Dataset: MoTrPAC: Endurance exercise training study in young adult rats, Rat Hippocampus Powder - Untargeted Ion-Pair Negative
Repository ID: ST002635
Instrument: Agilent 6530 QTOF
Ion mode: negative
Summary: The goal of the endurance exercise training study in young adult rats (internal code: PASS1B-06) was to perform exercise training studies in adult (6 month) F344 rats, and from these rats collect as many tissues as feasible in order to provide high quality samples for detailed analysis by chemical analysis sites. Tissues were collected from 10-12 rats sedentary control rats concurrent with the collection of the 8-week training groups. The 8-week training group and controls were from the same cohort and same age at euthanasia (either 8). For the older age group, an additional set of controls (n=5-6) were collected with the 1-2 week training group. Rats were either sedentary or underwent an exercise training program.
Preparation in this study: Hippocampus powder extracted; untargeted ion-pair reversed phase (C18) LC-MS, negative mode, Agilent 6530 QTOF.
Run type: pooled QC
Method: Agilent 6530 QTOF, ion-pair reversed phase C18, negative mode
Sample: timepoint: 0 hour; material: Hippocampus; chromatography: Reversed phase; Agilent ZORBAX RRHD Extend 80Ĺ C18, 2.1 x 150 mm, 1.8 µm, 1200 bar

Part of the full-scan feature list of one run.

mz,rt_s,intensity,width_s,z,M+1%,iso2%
552.072,867,6.9e3,6,1,29,12
637.044,867,6.6e3,10,-,-,-
722.018,867,6.2e3,9,1,24,-
806.993,867,6.0e3,9,1,21,22
1146.893,867,4.1e3,7,-,-,-
503.367,868,4.8e3,5,-,-,-
891.971,868,4.7e3,10,-,-,-
389.300,871,5.5e3,14,-,-,-
982.962,872,1.7e4,29,-,-,-
996.716,872,4.3e3,11,-,-,-
979.992,873,9.0e3,14,-,-,-
572.297,873,5.1e3,21,-,-,-
741.791,873,4.1e3,14,-,-,-
656.817,873,4.0e3,14,-,-,-
388.237,873,3.6e3,5,-,-,-
581.319,874,7.2e3,6,1,37,-
808.578,875,6.7e3,14,1,68,35
309.168,875,3.5e3,6,-,-,-
651.065,876,1.2e4,6,-,-,-
566.087,876,1.1e4,6,1,22,-
146.962,876,1.0e4,29,-,-,-
821.013,876,8.3e3,6,1,21,-
990.969,876,4.2e3,7,-,-,-
311.161,877,1.7e5,5,1,19,-
481.112,877,1.6e4,5,1,22,-
645.310,877,7.1e3,6,1,59,22
815.260,877,6.4e3,5,-,-,-
730.285,877,5.7e3,5,-,-,-
1075.947,877,3.8e3,6,-,-,-
421.227,880,5.0e4,5,1,22,6
396.146,880,2.7e4,6,-,-,-
301.167,880,1.1e4,5,-,-,-
361.187,880,1.1e4,5,1,27,-
566.101,880,1.1e4,7,-,-,-
623.344,880,7.8e3,5,1,41,-
821.033,880,6.9e3,7,-,-,-
506.203,880,6.1e3,5,-,-,-
815.281,880,6.0e3,6,-,-,-
557.428,880,5.8e3,5,-,-,-
900.259,880,4.9e3,6,-,-,-
481.124,881,1.5e4,6,-,-,-
393.172,881,9.4e3,6,-,-,-
906.012,881,5.3e3,8,-,-,-
734.412,881,4.2e3,3,1,45,-
646.329,881,4.0e3,5,-,-,-
1070.214,881,3.4e3,6,1,52,-
990.991,882,5.2e3,7,-,-,-
1075.975,882,4.5e3,7,-,-,-
619.289,885,2.1e4,6,1,39,11
567.354,885,7.2e3,6,1,33,13
704.267,885,4.8e3,5,1,39,-
529.293,885,4.2e3,6,1,27,-
297.153,885,3.5e3,21,-,-,-
996.740,886,4.7e3,8,-,-,-
571.854,887,3.7e3,20,-,-,-
544.272,888,7.3e3,4,1,28,-
653.302,888,4.0e3,8,-,-,-
665.095,889,8.5e3,12,1,25,-
750.073,889,7.3e3,12,1,28,12
557.427,889,4.7e3,8,1,37,-
1005.005,889,4.2e3,12,1,37,25
1089.988,889,3.7e3,13,-,-,-
325.185,890,1.9e5,10,1,25,6
589.390,890,3.4e4,10,1,40,13
410.162,890,2.8e4,10,1,26,7
495.140,890,1.2e4,11,1,25,9
407.188,890,1.0e4,10,1,26,10
580.117,890,1.0e4,12,1,26,12
920.027,890,5.3e3,12,1,31,-
651.376,890,5.1e3,10,1,63,33
843.314,890,4.5e3,10,1,39,-
130.944,890,4.4e3,37,-,-,-
386.237,890,4.2e3,5,-,-,-
489.192,890,3.6e3,9,1,35,-
758.337,890,3.6e3,10,1,65,22
293.179,891,1.6e4,5,1,14,-
835.050,891,6.3e3,12,1,26,16
673.358,891,5.0e3,9,1,44,-
557.384,891,4.7e3,5,-,-,-
555.305,892,8.2e3,7,1,38,15
552.332,892,5.8e3,7,1,34,-
496.314,893,5.3e3,35,1,40,-
494.297,893,4.2e3,43,-,-,-
579.349,894,5.0e3,5,-,-,-
844.517,894,3.8e3,6,-,-,-
609.365,895,8.4e3,5,1,33,-
524.280,896,3.8e3,7,-,-,-
629.322,897,1.2e4,5,-,-,-
626.347,897,9.8e3,6,1,38,-
868.520,898,5.6e3,5,1,60,-
585.256,898,5.2e3,7,-,-,-
605.321,899,1.0e5,5,1,33,7
500.279,899,1.8e4,6,1,31,-
690.298,899,1.5e4,5,1,33,14
860.254,899,9.6e3,6,1,39,15
684.350,899,9.3e3,5,1,32,-
687.324,899,9.1e3,5,1,41,15
775.276,899,7.7e3,6,1,40,-
945.232,899,7.3e3,5,1,33,-
1148.654,899,5.8e3,5,1,78,26
1030.209,899,4.9e3,5,1,40,-
571.292,899,4.8e3,10,-,-,-
1115.186,899,3.5e3,7,1,43,19
602.347,900,8.9e4,6,1,32,7
718.417,901,2.1e4,6,1,51,15
655.422,901,1.1e4,5,1,45,10
1124.653,901,7.0e3,5,1,71,26
543.307,901,4.6e3,7,-,-,-
476.279,902,9.8e3,6,1,29,-
540.331,902,4.6e3,5,1,38,-
581.321,903,1.5e5,6,1,29,6
578.347,903,1.3e5,6,1,30,7
339.200,903,7.4e4,7,1,19,6
666.298,903,1.7e4,7,1,34,9
660.349,903,1.4e4,6,1,45,13
603.404,903,1.3e4,6,1,37,-
663.323,903,1.2e4,6,1,43,8
1100.653,903,1.1e4,5,1,65,30
751.276,903,1.1e4,7,1,31,9
858.532,903,9.3e3,5,1,50,20
921.231,903,7.9e3,7,1,40,-
1185.630,903,6.6e3,6,1,51,28
362.237,903,6.0e3,6,1,27,-
1091.185,903,5.1e3,7,1,44,19
745.326,903,4.0e3,6,1,31,-
742.353,903,3.9e3,6,1,25,-
1097.679,903,3.7e3,4,1,57,-
836.253,904,1.4e4,6,1,26,-
1006.208,904,6.2e3,7,1,36,-
337.206,904,5.2e3,6,-,-,-
509.155,904,4.3e3,11,-,-,-
594.133,904,4.1e3,11,1,29,-
1176.163,904,4.0e3,7,1,36,17
424.178,905,8.5e3,10,1,26,11
597.304,905,3.9e3,5,1,37,-
421.205,905,3.5e3,13,-,-,-
698.286,906,3.0e4,7,1,38,10
695.311,906,2.9e4,7,1,44,10
595.385,906,1.6e4,7,1,34,12
307.195,906,3.9e3,3,-,-,-
631.336,907,3.5e3,10,-,-,-
554.303,909,4.6e4,4,-,-,-
556.309,909,3.6e3,4,-,-,-
522.284,910,8.8e3,6,1,26,-
388.253,910,5.4e3,6,-,-,-
381.233,910,4.6e3,7,-,-,-
911.763,911,4.3e3,13,-,-,-
741.809,911,4.2e3,14,-,-,-
826.787,912,4.2e3,14,-,-,-
425.258,912,4.0e3,5,-,-,-
1081.719,912,3.7e3,13,-,-,-
996.741,913,4.7e3,13,-,-,-
607.337,914,9.9e3,6,1,42,10
527.338,914,8.2e3,5,1,30,-
301.217,914,7.1e3,6,1,25,-
524.319,914,6.0e3,5,1,28,-
255.233,914,5.3e3,8,-,-,-
386.195,914,4.3e3,6,-,-,-
383.221,914,4.1e3,5,1,23,-
478.295,914,3.7e3,6,-,-,-
544.328,915,1.5e4,6,1,32,-
583.337,915,9.6e3,6,-,-,-
580.363,915,7.8e3,7,-,-,-
604.363,915,7.3e3,6,-,-,-
481.330,915,4.2e3,6,-,-,-
359.220,917,1.3e4,6,1,34,-
577.424,917,7.4e3,5,1,39,-
441.223,917,6.9e3,4,1,32,-
444.197,917,5.5e3,5,-,-,-
537.255,917,3.8e3,6,-,-,-
772.549,918,4.7e4,5,1,47,14
277.217,918,3.9e4,5,1,22,2
452.278,918,1.9e4,6,1,30,7
362.195,918,1.5e4,5,1,18,-
854.552,918,6.1e3,5,1,45,-
947.610,918,5.7e3,5,1,60,30
813.257,918,5.3e3,11,1,28,-
857.527,918,4.6e3,5,1,45,-
527.408,918,4.1e3,5,-,-,-
554.347,919,4.5e5,7,1,28,5
557.321,919,3.2e5,8,1,30,6
1052.653,919,6.3e4,7,1,55,19
636.349,919,4.1e4,7,1,33,8
639.324,919,3.0e4,8,1,30,7
1049.677,919,3.0e4,5,1,57,15
642.298,919,2.8e4,8,1,26,6
146.966,919,2.7e4,43,-,-,-
722.533,919,2.3e4,5,1,45,11
1137.629,919,2.0e4,7,1,52,20
227.202,919,1.7e4,5,1,15,-
727.275,919,1.2e4,10,1,30,9
1134.656,919,7.8e3,5,1,51,23
480.309,919,7.7e3,7,-,-,-
718.352,919,7.7e3,8,1,31,9
312.179,919,5.1e3,8,1,26,-
143.992,919,4.0e3,12,-,-,-
721.327,920,8.8e3,8,1,32,14
309.204,920,6.2e3,6,1,23,-
724.301,920,6.2e3,9,1,28,-
540.332,920,5.0e3,7,1,45,-
1131.679,920,4.8e3,6,1,58,27
806.304,920,4.5e3,9,1,27,-
391.208,920,4.2e3,5,-,-,-
804.536,920,4.0e3,5,1,46,-
803.330,920,3.7e3,7,1,45,-
812.253,921,1.7e4,11,-,-,-
897.231,921,1.1e4,11,1,34,-
982.208,922,8.5e3,13,-,-,-
1067.186,922,5.6e3,12,1,33,16
321.210,922,3.6e3,6,1,27,-
1152.163,923,5.0e3,13,-,-,-
478.294,924,2.1e4,5,1,23,-
1078.670,925,7.4e3,6,1,50,22
563.272,925,4.6e3,6,1,24,-
583.337,926,7.2e4,7,1,29,6
580.362,926,6.1e4,6,1,35,9
662.365,926,7.9e3,6,1,36,14
665.340,926,6.9e3,7,1,39,-
748.550,926,6.8e3,7,1,52,17
753.293,926,6.6e3,8,1,39,19
1008.224,926,5.6e3,7,1,28,-
1093.202,926,4.0e3,8,1,33,-
1163.646,926,3.8e3,7,1,77,28
253.218,927,3.6e4,6,1,19,-
335.221,927,1.5e4,6,1,19,-
338.195,927,1.3e4,8,-,-,-
668.314,927,1.0e4,7,1,40,10
774.566,927,8.8e3,6,1,48,-
838.269,927,8.4e3,8,1,41,11
529.425,927,6.7e3,6,1,38,-
420.198,927,6.1e3,8,-,-,-
923.247,927,5.7e3,9,1,38,15
507.443,927,5.0e3,5,1,41,-
603.440,928,7.9e3,5,1,39,-
848.581,928,7.3e3,5,1,56,16
417.224,928,6.5e3,8,1,25,-
822.570,928,5.1e3,10,1,60,-
327.233,929,5.3e4,6,1,28,4
412.211,929,1.7e4,6,1,29,-
409.236,929,1.2e4,6,1,34,-
677.454,929,6.2e3,4,1,48,-
491.240,929,4.1e3,6,1,40,-
494.214,929,3.8e3,6,1,37,-
413.291,930,6.2e3,6,1,22,-
599.321,931,4.3e4,6,1,33,7
684.299,931,8.7e3,5,1,24,-
769.276,931,4.7e3,6,1,37,-
436.283,933,2.4e4,6,1,26,4
579.440,933,4.5e3,5,1,47,-
518.286,933,4.2e3,6,-,-,-
691.217,933,3.6e3,5,-,-,-
473.283,934,7.5e4,6,1,30,6
470.214,934,1.3e4,5,1,26,-
737.488,934,6.9e3,6,1,48,14
521.261,934,6.3e3,6,1,30,-
798.565,934,5.6e3,6,1,63,-
558.261,934,4.3e3,6,1,33,-
549.242,934,4.2e3,6,-,-,-
824.584,934,3.8e3,7,1,54,-
303.233,935,1.7e5,6,1,26,3
388.211,935,5.5e4,6,1,27,4
629.455,935,4.6e4,4,1,47,11
385.236,935,3.7e4,5,1,25,5
607.472,935,1.4e4,4,1,43,-
467.239,935,1.2e4,5,1,29,-
714.432,935,9.0e3,4,1,44,-
552.216,935,7.0e3,5,1,23,-
711.458,935,6.3e3,5,1,54,-
541.327,935,4.4e3,7,-,-,-
555.191,935,4.2e3,5,-,-,-
955.676,935,3.5e3,4,1,85,-
524.300,936,1.7e4,6,1,33,-
609.277,936,4.4e3,6,1,41,-
390.268,936,3.9e3,6,-,-,-
631.258,936,3.5e3,6,-,-,-
690.433,937,6.8e3,3,-,-,-
687.459,937,5.8e3,4,1,43,-
605.455,938,2.9e4,5,1,40,-
446.213,939,2.3e4,9,1,26,6
462.299,939,2.0e4,7,1,21,8
571.337,939,6.6e3,10,1,41,-
568.362,939,6.5e3,9,-,-,-
613.195,939,5.7e3,7,1,21,-
547.278,939,3.7e3,7,1,29,-
279.233,940,8.1e5,6,1,21,3
581.455,940,2.2e5,6,1,38,8
559.473,940,1.4e5,6,1,39,9
364.210,940,9.3e4,7,1,21,3
361.236,940,8.7e4,7,1,22,4
663.457,940,4.9e4,6,1,39,11
883.676,940,3.2e4,5,1,64,21
666.432,940,2.5e4,7,1,36,12
443.239,940,2.3e4,8,1,24,5
965.679,940,1.5e4,5,1,63,21
745.460,940,1.3e4,5,1,43,11
449.188,940,1.0e4,10,-,-,-
525.242,940,1.0e4,7,1,22,-
528.216,940,1.0e4,8,1,26,-
788.581,940,8.3e3,6,1,47,-
461.143,940,7.6e3,7,1,23,37
531.191,940,6.3e3,10,1,33,-
774.565,940,5.9e3,7,1,42,17
830.438,940,4.7e3,6,1,49,-
968.656,940,4.4e3,6,1,65,-
1047.681,940,4.1e3,5,1,78,-
827.463,940,3.8e3,6,-,-,-
607.243,940,3.7e3,10,-,-,-
748.435,941,1.2e4,7,1,40,10
610.219,941,4.7e3,8,1,38,-
833.413,941,3.7e3,7,1,52,-
609.525,942,5.2e3,8,1,49,17
751.410,942,4.2e3,7,-,-,-
631.470,944,2.0e4,4,1,40,11
716.448,944,4.1e3,5,-,-,-
329.248,945,6.0e4,6,1,23,5
414.226,945,1.6e4,5,1,25,-
411.251,945,1.3e4,5,1,19,-
496.229,945,5.1e3,5,1,23,-
681.486,945,4.2e3,4,-,-,-
480.309,946,5.6e3,6,-,-,-
493.254,946,3.6e3,5,-,-,-
543.341,947,8.2e3,7,1,30,-
540.366,947,4.9e3,8,1,54,-
585.352,948,5.4e4,7,-,-,-
582.377,948,4.2e4,7,1,30,7
840.285,948,8.2e3,7,-,-,-
755.307,948,7.7e3,8,-,-,-
925.262,948,7.3e3,8,-,-,-
1010.239,948,4.8e3,7,-,-,-
664.381,948,4.7e3,7,1,38,-
667.356,948,4.6e3,6,-,-,-
587.358,948,3.9e3,8,-,-,-
267.233,949,4.9e3,7,1,26,-
59.015,950,7.1e3,14,-,-,-
571.854,951,3.7e3,33,-,-,-
415.307,951,3.6e3,6,1,31,-
996.741,952,5.9e3,28,-,-,-
569.359,952,5.1e3,8,-,-,-
656.831,952,4.3e3,32,-,-,-
566.382,952,3.6e3,7,1,31,-
911.763,953,5.6e3,33,-,-,-
741.809,953,5.5e3,31,-,-,-
826.786,954,5.8e3,30,-,-,-
1166.695,954,5.0e3,27,-,-,-
305.249,955,1.8e4,5,1,18,-
1081.718,955,5.4e3,17,1,18,-
390.226,956,7.2e3,5,1,21,-
387.252,956,7.0e3,6,1,28,-
565.287,957,1.2e4,6,1,31,-
650.265,957,5.9e3,5,1,34,-
735.241,957,4.9e3,6,1,34,-
820.220,957,3.5e3,6,-,-,-
480.310,958,5.1e4,6,1,27,7
755.307,959,1.3e4,11,1,31,11
1003.674,959,8.1e3,4,1,55,18
562.314,959,7.3e3,6,1,37,-
1095.218,959,7.1e3,14,1,35,-
415.307,959,5.5e3,6,1,34,-
1088.651,959,3.6e3,5,1,70,-
585.353,960,2.4e5,8,1,29,7
1108.715,960,3.1e4,6,1,60,24
664.381,960,3.1e4,8,1,37,8
670.330,960,2.5e4,10,1,34,8
840.285,960,1.7e4,12,1,35,11
1193.693,960,1.3e4,6,1,59,21
925.263,960,1.2e4,14,1,37,13
1010.239,960,8.5e3,14,1,44,17
746.384,960,6.4e3,7,1,31,-
749.358,960,6.3e3,9,1,41,11
752.333,960,4.9e3,11,1,36,15
1190.719,960,3.8e3,6,1,57,31
582.378,961,3.2e5,7,1,29,6
667.355,961,2.4e4,9,1,30,9
1105.741,961,1.2e4,6,1,65,20
508.340,962,4.7e3,7,1,25,-
778.597,963,1.5e5,6,1,46,13
860.600,963,2.7e4,7,1,46,15
863.575,963,1.3e4,7,1,51,16
501.242,963,7.3e3,9,1,35,-
1056.819,963,6.7e3,6,1,70,23
942.601,963,4.0e3,7,1,67,-
255.234,964,6.7e5,6,1,17,2
982.993,964,3.3e5,3,1,21,4
511.474,964,1.6e5,6,1,33,7
980.018,964,1.4e5,3,1,22,4
533.456,964,1.3e5,6,1,34,7
337.236,964,6.6e4,8,1,21,3
340.211,964,6.3e4,8,1,19,3
615.458,964,3.3e4,6,1,37,9
419.239,964,2.1e4,8,1,22,6
422.214,964,2.0e4,8,1,19,-
811.677,964,1.5e4,6,1,52,15
945.577,964,7.0e3,7,1,56,15
549.344,964,5.3e3,6,1,36,-
583.244,964,3.8e3,8,1,43,-
437.144,964,3.7e3,7,-,-,-
1138.822,964,3.6e3,6,1,62,28
618.433,965,1.4e4,7,1,39,10
504.217,965,7.9e3,8,1,24,7
697.462,965,7.1e3,5,1,37,12
